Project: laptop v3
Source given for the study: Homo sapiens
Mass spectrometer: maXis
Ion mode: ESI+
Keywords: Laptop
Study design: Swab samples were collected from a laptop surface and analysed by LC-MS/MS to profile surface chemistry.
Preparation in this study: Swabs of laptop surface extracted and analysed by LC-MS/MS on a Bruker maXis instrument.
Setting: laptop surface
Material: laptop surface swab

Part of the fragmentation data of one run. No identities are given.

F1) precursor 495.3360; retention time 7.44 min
95.086/0.077
97.106/0.051
113.094/0.042
121.100/0.043
122.108/0.075
123.135/0.043
125.100/0.049
148.093/0.041
157.112/0.040
159.960/0.040
181.082/0.120
182.084/0.042
184.081/0.045
185.117/0.087
186.121/0.041
197.083/0.040
209.122/0.045
226.958/0.044
230.257/0.043
249.185/0.040
311.267/0.044
313.272/0.072
339.290/0.095
355.230/0.042
363.223/0.040
371.260/0.043
381.269/0.043
415.427/0.043
419.282/0.042
424.363/0.044
431.265/0.041
440.323/0.042
441.346/0.043
465.337/0.051
493.352/0.406
495.343/1.000

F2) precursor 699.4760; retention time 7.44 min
119.084/0.029
121.106/0.029
125.095/0.028
134.104/0.034
135.122/0.028
146.948/0.031
227.128/0.031
249.149/0.031
291.118/0.032
297.175/0.032
315.219/0.034
326.130/0.028
331.166/0.032
337.101/0.053
338.000/0.034
360.262/0.051
361.182/0.039
401.232/0.095
401.280/0.036
403.237/0.043
403.301/0.042
461.324/0.032
505.350/0.029
508.376/0.030
537.293/0.028
543.385/0.031
601.410/0.031
602.484/0.029
683.476/0.032
695.471/0.073
695.539/0.049
696.471/0.051
696.552/0.039
697.471/0.138
697.548/0.037
699.477/1.000

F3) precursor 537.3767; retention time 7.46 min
149.131/0.043
162.097/0.039
177.095/0.052
201.138/0.054
209.078/0.074
209.147/0.045
211.099/0.061
218.163/0.039
223.092/0.055
225.109/0.039
233.144/0.046
237.151/0.048
237.216/0.039
241.151/0.048
267.118/0.081
287.162/0.040
309.196/0.048
327.288/0.105
364.244/0.039
369.137/0.042
379.201/0.058
389.170/0.044
404.368/0.039
409.197/0.044
422.321/0.048
430.344/0.040
443.747/0.047
454.019/0.042
459.433/0.040
465.394/0.045
493.308/0.046
509.341/0.043
534.395/0.052
535.289/0.042
535.358/0.223
537.376/1.000

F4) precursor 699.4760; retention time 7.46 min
109.097/0.025
159.980/0.025
171.098/0.027
181.095/0.033
186.865/0.027
227.122/0.035
229.187/0.026
317.181/0.028
322.063/0.029
337.117/0.041
354.229/0.031
361.263/0.026
399.289/0.026
401.231/0.078
402.225/0.071
403.243/0.028
405.312/0.026
408.248/0.025
417.268/0.026
422.227/0.031
427.230/0.030
445.254/0.027
464.341/0.029
495.868/0.026
497.362/0.031
568.013/0.030
651.136/0.026
652.573/0.029
679.502/0.029
681.320/0.025
684.462/0.030
689.896/0.032
695.475/0.029
696.475/0.074
697.459/0.101
699.474/1.000

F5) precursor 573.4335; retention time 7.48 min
99.049/0.009
143.083/0.008
170.996/0.007
189.018/0.007
192.109/0.009
203.108/0.008
230.021/0.008
235.095/0.008
243.943/0.007
264.267/0.008
275.152/0.007
305.376/0.008
346.954/0.007
349.187/0.008
351.163/0.008
361.272/0.010
375.075/0.009
376.177/0.009
379.881/0.007
383.298/0.008
407.312/0.008
424.998/0.007
442.374/0.008
447.205/0.008
458.440/0.007
460.298/0.012
464.236/0.009
501.771/0.008
516.524/0.007
525.785/0.007
531.835/0.009
542.884/0.007
553.858/0.008
571.348/0.008
571.407/0.025
573.433/1.000

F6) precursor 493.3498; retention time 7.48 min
111.045/0.088
119.082/0.109
123.082/0.080
124.988/0.072
134.102/0.082
145.100/0.080
150.965/0.078
165.029/0.080
165.088/0.086
175.114/0.074
179.112/0.111
181.083/0.176
182.089/0.074
189.005/0.074
209.112/0.074
217.139/0.082
222.232/0.082
245.152/0.080
272.237/0.072
279.151/0.084
285.184/0.092
327.236/0.080
333.268/0.092
342.328/0.090
381.285/0.131
389.260/0.086
394.306/0.094
408.786/0.105
433.332/0.076
453.345/0.418
454.338/0.143
456.785/0.086
490.308/0.139
491.318/0.123
491.358/0.096
493.352/1.000

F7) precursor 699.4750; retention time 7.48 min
125.100/0.023
141.099/0.023
157.003/0.029
158.964/0.040
163.142/0.026
171.102/0.040
173.126/0.023
212.139/0.023
226.948/0.045
227.125/0.032
233.147/0.025
245.147/0.027
251.148/0.023
275.150/0.023
285.257/0.027
313.274/0.026
348.248/0.027
365.132/0.024
367.275/0.022
381.278/0.022
392.688/0.024
399.204/0.022
401.229/0.028
403.246/0.033
421.280/0.024
445.237/0.032
475.374/0.022
484.369/0.022
505.350/0.032
658.433/0.022
665.473/0.030
695.458/0.038
696.474/0.038
697.359/0.024
697.463/0.097
699.475/1.000

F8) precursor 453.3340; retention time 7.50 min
86.986/0.067
107.083/0.068
111.039/0.059
119.082/0.061
121.102/0.073
133.113/0.096
134.099/0.056
145.098/0.063
147.115/0.077
154.118/0.066
161.134/0.064
163.142/0.074
164.108/0.060
174.097/0.071
175.148/0.120
184.885/0.064
185.096/0.053
185.130/0.053
186.134/0.057
187.147/0.080
201.169/0.059
203.176/0.078
223.089/0.056
227.216/0.061
243.216/0.057
245.115/0.068
294.237/0.054
297.265/0.057
313.178/0.060
333.014/0.057
352.245/0.056
387.255/0.057
392.326/0.064
437.199/0.064
451.331/0.096
453.332/1.000

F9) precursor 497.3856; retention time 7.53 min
90.985/0.273
98.104/0.234
107.081/0.357
109.099/0.253
111.083/0.377
125.109/0.305
171.103/0.227
177.093/0.344
189.119/0.273
192.217/0.221
193.119/0.370
198.193/0.247
226.946/0.227
242.024/0.279
242.200/0.357
270.308/0.279
285.194/0.299
303.187/0.234
311.252/0.312
319.186/0.240
324.985/0.273
331.242/0.240
356.310/0.234
363.284/0.247
399.305/0.383
420.117/0.253
429.293/0.286
430.301/0.318
434.131/0.240
462.332/0.260
481.359/0.247
495.280/0.305
495.332/1.000
495.408/0.253
495.576/0.227
497.384/0.377

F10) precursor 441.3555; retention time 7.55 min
85.906/0.014
105.068/0.012
117.027/0.025
121.067/0.014
122.104/0.015
132.909/0.012
135.103/0.013
136.117/0.014
147.122/0.013
151.087/0.014
163.149/0.017
172.991/0.012
173.135/0.014
187.150/0.016
195.131/0.017
215.136/0.014
219.262/0.016
230.181/0.013
245.797/0.020
256.145/0.014
259.245/0.012
262.254/0.014
269.187/0.017
282.286/0.014
308.724/0.020
308.906/0.018
320.914/0.015
356.283/0.014
366.935/0.012
402.386/0.016
404.391/0.012
438.393/0.016
439.353/0.015
441.355/1.000

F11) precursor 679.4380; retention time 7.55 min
107.048/0.067
107.087/0.083
134.104/0.074
145.105/0.070
157.085/0.134
181.125/0.079
184.983/0.067
197.077/0.105
200.954/0.128
209.079/0.075
211.099/0.095
215.154/0.068
227.135/0.075
251.135/0.070
286.286/0.067
307.185/0.070
317.160/0.088
364.149/0.084
365.197/0.075
423.196/0.219
423.246/0.120
483.355/0.090
491.334/0.080
491.381/0.084
492.356/0.083
505.348/0.175
506.343/0.080
506.389/0.071
507.327/0.067
524.363/0.087
533.432/0.082
585.333/0.067
676.113/0.088
676.509/0.087
677.466/0.269
679.439/1.000

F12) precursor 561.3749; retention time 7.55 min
109.099/0.230
121.104/0.124
136.085/0.131
155.085/0.111
165.093/0.114
181.151/0.136
190.102/0.121
193.031/0.114
207.983/0.129
213.131/0.119
215.110/0.111
227.132/0.141
229.919/0.111
233.077/0.126
233.119/0.295
239.189/0.129
247.906/0.109
249.109/0.924
250.117/0.396
251.129/0.131
262.138/0.141
267.136/0.116
271.116/0.119
279.181/0.126
287.188/0.121
293.215/0.114
305.132/0.187
307.189/0.159
313.278/0.333
314.153/0.124
341.304/0.121
369.255/0.119
411.368/0.174
446.289/0.111
559.406/0.619
561.375/1.000

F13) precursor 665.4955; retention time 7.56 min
146.881/0.038
149.099/0.028
152.120/0.030
171.112/0.028
176.110/0.031
181.119/0.029
209.076/0.031
209.115/0.031
223.104/0.029
223.131/0.028
229.108/0.028
298.184/0.038
313.269/0.039
322.727/0.030
327.233/0.028
334.165/0.036
353.235/0.099
354.230/0.045
377.130/0.030
379.230/0.028
393.309/0.029
409.208/0.043
409.258/0.060
489.450/0.030
495.397/0.029
545.032/0.041
547.364/0.035
565.397/0.036
579.349/0.029
581.883/0.030
661.465/0.036
662.435/0.099
662.953/0.046
663.437/0.126
663.480/0.113
665.493/1.000

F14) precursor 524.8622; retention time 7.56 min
107.082/0.064
109.101/0.064
124.118/0.067
131.084/0.107
149.099/0.060
179.086/0.083
199.098/0.063
202.081/0.060
209.115/0.064
216.928/0.063
219.165/0.068
227.120/0.068
229.149/0.064
240.140/0.060
249.251/0.061
269.077/0.064
271.165/0.085
295.839/0.083
313.319/0.068
325.067/0.081
447.286/0.061
479.340/0.060
483.350/0.101
487.828/0.074
509.251/0.065
521.387/0.078
523.103/0.061
523.307/0.088
523.359/0.121
524.862/1.000

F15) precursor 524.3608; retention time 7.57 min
101.860/0.009
111.045/0.009
165.136/0.009
201.115/0.009
209.111/0.010
210.127/0.009
245.053/0.008
247.884/0.008
249.154/0.008
253.140/0.013
264.209/0.008
265.159/0.009
269.184/0.010
336.251/0.010
408.899/0.011
412.736/0.009
473.693/0.008
483.349/0.010
484.337/0.010
485.359/0.013
486.354/0.009
498.968/0.009
506.448/0.008
507.415/0.010
516.321/0.010
517.487/0.010
521.255/0.010
521.381/0.019
522.384/0.013
522.489/0.008
524.362/1.000

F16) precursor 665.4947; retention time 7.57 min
95.022/0.033
105.074/0.035
107.087/0.034
120.933/0.038
163.144/0.031
211.069/0.037
252.119/0.034
283.212/0.031
305.275/0.038
313.269/0.045
317.227/0.031
333.166/0.046
333.192/0.035
351.212/0.044
353.233/0.137
354.232/0.046
355.192/0.041
355.250/0.040
369.301/0.031
409.255/0.132
410.258/0.063
420.028/0.033
492.319/0.034
523.356/0.054
542.667/0.033
549.351/0.036
549.386/0.031
551.378/0.038
556.559/0.031
567.389/0.038
608.340/0.037
657.535/0.049
661.458/0.034
662.442/0.074
663.448/0.148
665.496/1.000

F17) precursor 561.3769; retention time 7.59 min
81.022/0.025
82.004/0.027
97.100/0.024
108.017/0.023
109.107/0.021
151.148/0.023
165.098/0.025
180.986/0.021
187.120/0.026
192.142/0.026
219.215/0.025
228.149/0.023
234.120/0.028
249.108/0.227
250.111/0.069
258.134/0.024
263.162/0.035
305.135/0.139
306.140/0.046
306.211/0.021
309.210/0.021
320.117/0.021
343.101/0.021
344.259/0.022
349.269/0.027
367.908/0.021
411.360/0.036
413.371/0.025
423.301/0.025
450.260/0.021
524.359/0.031
524.846/0.025
526.396/0.025
545.859/0.024
559.399/0.046
561.376/1.000

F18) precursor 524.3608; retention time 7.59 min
109.102/0.008
133.097/0.008
135.116/0.008
142.941/0.008
163.203/0.009
184.894/0.009
210.143/0.008
223.096/0.008
223.122/0.009
239.124/0.011
252.878/0.009
283.119/0.008
320.982/0.009
349.284/0.008
352.249/0.007
422.326/0.007
482.332/0.008
484.340/0.008
485.361/0.014
487.319/0.007
489.842/0.007
504.729/0.007
507.392/0.013
509.399/0.008
516.981/0.008
521.372/0.024
522.296/0.011
522.383/0.018
524.361/1.000

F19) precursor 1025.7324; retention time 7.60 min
103.942/0.014
125.100/0.012
137.073/0.013
145.129/0.012
190.997/0.012
191.834/0.012
226.956/0.023
263.151/0.012
277.181/0.028
294.937/0.013
318.238/0.012
498.374/0.012
505.335/0.025
509.395/0.014
521.344/0.013
545.339/0.012
547.346/0.018
547.390/0.012
547.440/0.012
548.459/0.012
549.384/0.015
551.386/0.017
561.370/0.016
561.421/0.013
563.384/0.015
587.401/0.012
593.386/0.013
619.332/0.012
638.436/0.022
673.453/0.012
679.489/0.013
731.435/0.012
1022.681/0.025
1023.724/0.023
1024.207/0.015
1025.730/1.000

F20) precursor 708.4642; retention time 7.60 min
137.996/0.022
147.076/0.023
171.099/0.037
189.091/0.023
191.168/0.022
205.088/0.024
205.202/0.022
208.135/0.023
226.951/0.027
254.141/0.024
265.254/0.023
295.163/0.022
314.288/0.022
355.901/0.031
364.316/0.027
365.141/0.029
375.225/0.033
393.315/0.026
397.380/0.022
406.947/0.022
449.340/0.022
453.246/0.033
459.744/0.023
467.343/0.026
536.397/0.024
704.488/0.053
704.497/0.039
704.628/0.029
705.380/0.039
705.453/0.066
705.495/0.074
706.375/0.028
706.471/0.069
706.539/0.060
708.464/1.000

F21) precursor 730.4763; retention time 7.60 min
97.936/0.060
189.048/0.066
218.116/0.068
227.120/0.058
237.112/0.056
239.260/0.060
246.147/0.066
253.178/0.118
262.257/0.078
268.764/0.058
283.152/0.066
292.242/0.056
293.144/0.071
297.130/0.058
338.259/0.058
361.198/0.065
364.030/0.065
429.266/0.084
430.720/0.058
453.237/0.084
475.331/0.078
540.374/0.099
604.413/0.062
618.402/0.060
635.886/0.058
641.616/0.058
665.496/0.176
666.500/0.089
686.440/0.068
716.866/0.059
726.486/0.071
727.501/0.138
727.562/0.114
728.498/0.837
728.592/0.135
730.479/1.000

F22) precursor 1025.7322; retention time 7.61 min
90.072/0.021
141.165/0.019
158.968/0.021
168.137/0.022
195.098/0.021
217.218/0.021
249.150/0.020
308.959/0.021
367.222/0.023
369.171/0.019
381.721/0.056
393.262/0.029
445.303/0.019
471.231/0.021
491.217/0.020
531.438/0.021
532.365/0.021
535.406/0.027
545.380/0.023
558.334/0.020
561.376/0.025
563.373/0.026
571.341/0.019
585.398/0.022
588.383/0.020
660.665/0.025
731.470/0.019
786.554/0.020
920.577/0.022
989.669/0.021
1021.637/0.027
1021.735/0.027
1022.672/0.031
1022.778/0.025
1023.702/0.023
1025.731/1.000

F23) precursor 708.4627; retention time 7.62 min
145.062/0.036
153.128/0.036
155.125/0.040
175.108/0.034
201.160/0.032
209.121/0.043
222.208/0.034
225.114/0.036
233.175/0.035
269.135/0.033
277.105/0.034
282.998/0.035
295.146/0.038
351.171/0.039
365.126/0.035
409.201/0.036
425.308/0.033
432.302/0.055
436.231/0.034
490.325/0.034
493.346/0.039
525.302/0.037
545.362/0.033
567.170/0.037
643.426/0.038
647.402/0.034
693.510/0.035
704.500/0.108
705.383/0.312
705.471/0.179
705.515/0.155
706.148/0.044
706.384/0.235
706.497/0.142
706.818/0.044
708.462/1.000

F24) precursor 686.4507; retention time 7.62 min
136.977/0.020
147.168/0.022
157.105/0.020
159.121/0.020
160.836/0.021
209.080/0.030
240.159/0.022
261.141/0.027
299.170/0.027
320.185/0.020
328.302/0.021
331.184/0.030
353.235/0.018
391.279/0.018
407.328/0.020
410.227/0.020
433.190/0.020
433.222/0.020
447.206/0.020
503.330/0.023
558.461/0.018
579.416/0.018
616.401/0.019
617.331/0.038
618.326/0.030
637.774/0.018
639.382/0.018
654.434/0.019
655.594/0.023
681.471/0.018
683.364/0.021
683.451/0.107
684.457/0.060
684.538/0.020
686.448/1.000

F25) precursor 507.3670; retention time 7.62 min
91.058/0.147
99.044/0.121
145.050/0.142
149.089/0.132
151.114/0.116
151.139/0.083
158.985/0.088
167.108/0.111
169.028/0.103
174.972/0.090
176.976/0.101
179.090/0.127
205.094/0.127
224.980/0.109
246.253/0.083
249.099/0.119
251.120/0.370
257.248/0.132
266.165/0.101
280.272/0.142
282.270/0.155
314.273/0.114
339.296/0.080
352.301/0.103
379.343/0.098
390.194/0.093
423.340/0.127
429.260/0.085
438.256/0.096
442.395/0.106
449.332/0.096
451.298/0.096
500.249/0.093
504.358/0.116
505.351/0.721
507.362/1.000

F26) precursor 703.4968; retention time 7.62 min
91.858/0.093
96.025/0.091
107.011/0.089
149.097/0.095
189.161/0.099
190.135/0.106
205.086/0.099
221.081/0.148
227.930/0.095
239.089/0.137
265.089/0.095
267.145/0.093
279.158/0.091
281.145/0.120
350.169/0.097
361.239/0.287
377.236/0.118
385.222/0.093
401.233/0.177
402.233/0.224
403.240/0.207
475.366/0.104
488.255/0.108
503.778/0.133
518.311/0.108
535.308/0.112
585.433/0.529
586.421/0.095
586.451/0.161
638.643/0.091
667.450/0.091
689.496/0.131
698.841/0.127
700.471/0.188
701.484/0.260
703.495/1.000

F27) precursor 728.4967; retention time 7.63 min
113.988/0.035
126.982/0.034
171.095/0.055
181.160/0.033
227.123/0.069
251.135/0.034
261.147/0.034
276.840/0.034
346.168/0.060
347.195/0.038
365.140/0.042
374.249/0.035
387.247/0.047
401.196/0.033
423.323/0.036
520.373/0.033
539.390/0.047
581.256/0.039
618.318/0.040
647.471/0.038
659.461/0.035
661.359/0.059
662.369/0.066
665.487/0.057
692.892/0.034
693.961/0.042
709.516/0.043
724.502/0.044
725.489/0.085
725.571/0.050
726.151/0.039
726.497/0.040
726.510/0.035
726.959/0.035
726.996/0.054
728.496/1.000

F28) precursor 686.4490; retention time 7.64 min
60.888/0.015
133.088/0.016
225.108/0.017
232.013/0.016
239.137/0.017
249.097/0.015
257.293/0.020
309.196/0.015
319.232/0.016
329.680/0.016
335.224/0.016
347.227/0.025
359.813/0.015
363.307/0.015
395.310/0.016
415.223/0.015
423.344/0.016
514.682/0.015
555.322/0.016
560.427/0.015
574.906/0.015
585.405/0.017
603.449/0.024
604.440/0.023
614.975/0.016
617.322/0.015
626.862/0.015
643.738/0.015
652.466/0.016
682.491/0.024
683.450/0.047
683.484/0.047
683.949/0.026
684.467/0.036
684.544/0.020
686.450/1.000

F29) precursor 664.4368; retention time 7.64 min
125.133/0.016
165.126/0.019
177.114/0.017
187.109/0.018
211.094/0.028
283.115/0.016
335.202/0.016
339.188/0.019
362.095/0.016
369.290/0.016
409.255/0.027
420.721/0.019
461.362/0.015
473.827/0.017
523.430/0.016
545.329/0.015
547.359/0.017
548.361/0.027
560.634/0.016
607.208/0.019
655.242/0.027
657.285/0.018
661.357/0.319
661.461/0.090
661.866/0.018
662.077/0.018
662.356/0.189
662.409/0.059
662.463/0.051
662.823/0.016
664.439/1.000

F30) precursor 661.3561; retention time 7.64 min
113.060/0.041
151.116/0.040
169.054/0.046
217.109/0.040
231.937/0.045
252.148/0.040
261.123/0.042
264.251/0.039
265.101/0.038
288.200/0.045
293.211/0.040
319.149/0.052
325.124/0.040
328.104/0.044
331.185/0.040
335.217/0.059
353.226/0.050
373.332/0.046
403.212/0.038
461.285/0.046
507.382/0.038
541.406/0.220
542.413/0.047
547.362/0.052
548.734/0.045
606.189/0.039
647.437/0.059
655.151/0.041
657.445/0.056
658.447/0.043
659.467/0.631
659.553/0.049
661.354/1.000

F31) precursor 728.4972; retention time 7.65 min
107.083/0.033
140.899/0.035
149.094/0.036
159.083/0.033
275.208/0.033
301.248/0.040
305.140/0.033
313.269/0.057
345.211/0.033
375.853/0.033
397.229/0.033
401.235/0.041
403.212/0.046
414.726/0.039
469.244/0.055
483.293/0.033
483.359/0.046
484.369/0.051
633.442/0.034
642.961/0.035
647.481/0.056
661.357/0.053
662.358/0.060
663.475/0.036
664.428/0.058
665.451/0.032
670.420/0.034
686.453/0.049
696.975/0.033
724.477/0.059
724.545/0.035
725.502/0.075
725.569/0.037
726.443/0.044
726.502/0.074
728.496/1.000

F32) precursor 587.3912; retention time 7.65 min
95.088/0.226
109.101/0.211
121.100/0.353
123.121/0.176
164.126/0.176
178.018/0.172
203.928/0.169
223.137/0.195
239.152/0.161
261.148/0.276
263.166/0.184
279.142/0.192
291.277/0.180
315.194/0.184
333.169/0.391
333.215/0.169
334.172/0.169
341.317/0.199
343.142/0.169
351.193/0.184
361.195/0.192
365.022/0.169
365.166/0.165
409.349/0.188
474.247/0.184
487.372/0.169
518.162/0.165
519.362/0.176
519.430/0.172
525.425/0.161
534.351/0.176
567.326/0.218
584.420/0.245
585.416/0.609
585.521/0.176
587.389/1.000

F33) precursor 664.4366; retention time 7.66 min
135.119/0.022
166.087/0.019
194.116/0.020
211.094/0.056
229.136/0.018
243.102/0.018
311.140/0.018
320.167/0.021
337.098/0.027
342.321/0.020
351.206/0.031
363.182/0.018
379.211/0.018
409.251/0.020
410.187/0.018
413.314/0.018
460.264/0.018
503.238/0.019
505.343/0.024
507.525/0.018
525.261/0.022
549.367/0.018
551.406/0.017
604.408/0.024
646.425/0.026
660.929/0.020
661.357/0.241
661.415/0.059
661.462/0.113
662.081/0.021
662.358/0.108
662.457/0.097
662.550/0.019
664.439/1.000

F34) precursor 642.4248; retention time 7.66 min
123.121/0.020
151.111/0.021
183.100/0.028
203.165/0.020
226.204/0.019
262.145/0.027
271.201/0.019
285.175/0.019
299.222/0.019
313.277/0.033
317.172/0.121
331.226/0.020
345.204/0.024
349.286/0.020
355.863/0.019
417.119/0.022
443.827/0.020
477.307/0.026
532.290/0.035
559.409/0.031
560.428/0.024
624.460/0.020
625.902/0.023
631.931/0.024
638.161/0.022
639.440/0.047
639.555/0.019
640.437/0.037
640.456/0.021
640.478/0.026
642.424/1.000

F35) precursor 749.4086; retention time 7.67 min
121.103/0.036
125.060/0.036
137.131/0.036
159.122/0.045
172.187/0.038
201.110/0.039
239.137/0.040
253.156/0.044
267.123/0.051
283.113/0.042
293.249/0.037
295.211/0.040
309.127/0.059
353.227/0.038
371.228/0.061
429.190/0.036
463.264/0.048
497.406/0.038
522.385/0.038
629.464/0.161
630.458/0.041
659.449/0.045
663.499/0.043
664.943/0.037
675.602/0.040
680.459/0.048
686.938/0.043
689.614/0.036
715.961/0.039
733.526/0.042
745.504/0.048
745.544/0.048
746.096/0.039
746.524/0.089
747.513/0.151
749.407/1.000

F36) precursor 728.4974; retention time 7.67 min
137.100/0.041
206.092/0.035
218.163/0.032
227.128/0.056
233.138/0.031
327.089/0.031
399.227/0.031
443.282/0.033
455.715/0.037
481.380/0.047
507.372/0.042
516.217/0.035
516.357/0.031
545.134/0.031
545.380/0.034
587.852/0.031
593.250/0.031
596.456/0.033
599.359/0.038
603.348/0.033
643.420/0.047
647.465/0.034
648.478/0.036
661.360/0.053
662.639/0.043
664.436/0.046
665.490/0.035
691.443/0.035
710.493/0.035
720.497/0.036
724.508/0.103
725.478/0.058
725.515/0.092
725.587/0.067
726.501/0.049
728.496/1.000

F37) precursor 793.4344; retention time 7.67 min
61.010/0.075
125.113/0.055
179.099/0.059
184.074/0.094
195.059/0.059
205.080/0.058
229.099/0.058
265.102/0.059
317.032/0.060
331.108/0.062
354.237/0.062
365.265/0.056
393.300/0.104
394.301/0.066
397.269/0.067
399.043/0.059
415.274/0.083
425.347/0.062
455.342/0.055
485.283/0.078
531.337/0.061
590.357/0.056
603.411/0.057
605.470/0.060
612.856/0.061
642.447/0.106
673.485/0.169
674.493/0.088
678.465/0.114
728.470/0.059
789.496/0.083
789.558/0.090
790.560/0.063
791.033/0.075
791.556/0.329
793.434/1.000

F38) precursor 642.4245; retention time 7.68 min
72.106/0.018
133.097/0.022
151.113/0.018
153.086/0.018
245.230/0.017
247.240/0.018
267.169/0.018
289.184/0.019
293.202/0.017
302.142/0.019
303.035/0.020
313.273/0.035
314.283/0.020
317.170/0.167
318.179/0.040
330.265/0.018
357.110/0.020
385.190/0.017
394.042/0.020
418.338/0.017
451.349/0.018
459.126/0.020
474.277/0.019
477.307/0.021
496.360/0.018
522.380/0.017
539.351/0.019
573.361/0.022
581.457/0.018
584.394/0.018
585.387/0.027
609.936/0.019
639.439/0.041
640.453/0.059
640.920/0.018
642.424/1.000

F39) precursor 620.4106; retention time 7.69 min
123.041/0.013
131.084/0.012
141.095/0.017
148.127/0.012
151.068/0.013
153.051/0.012
181.079/0.014
239.094/0.014
263.263/0.013
287.236/0.014
291.193/0.014
294.142/0.013
307.217/0.014
307.970/0.014
321.160/0.012
335.179/0.016
363.249/0.014
365.189/0.019
367.227/0.014
404.280/0.012
415.282/0.013
481.359/0.013
575.455/0.013
601.596/0.012
617.327/0.029
617.433/0.080
618.385/0.015
618.435/0.054
620.413/1.000

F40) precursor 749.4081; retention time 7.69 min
122.111/0.062
123.046/0.063
167.944/0.072
177.051/0.058
239.086/0.096
249.217/0.062
267.139/0.064
269.152/0.060
304.227/0.063
323.124/0.070
351.222/0.072
372.764/0.061
376.135/0.060
379.235/0.067
406.237/0.065
413.274/0.061
417.223/0.061
417.318/0.065
433.270/0.060
445.210/0.062
461.293/0.063
463.213/0.058
495.333/0.065
574.339/0.061
597.418/0.109
629.459/0.260
630.457/0.067
649.422/0.078
663.438/0.064
688.445/0.063
745.491/0.093
746.465/0.074
746.506/0.119
747.505/0.216
747.544/0.229
749.408/1.000
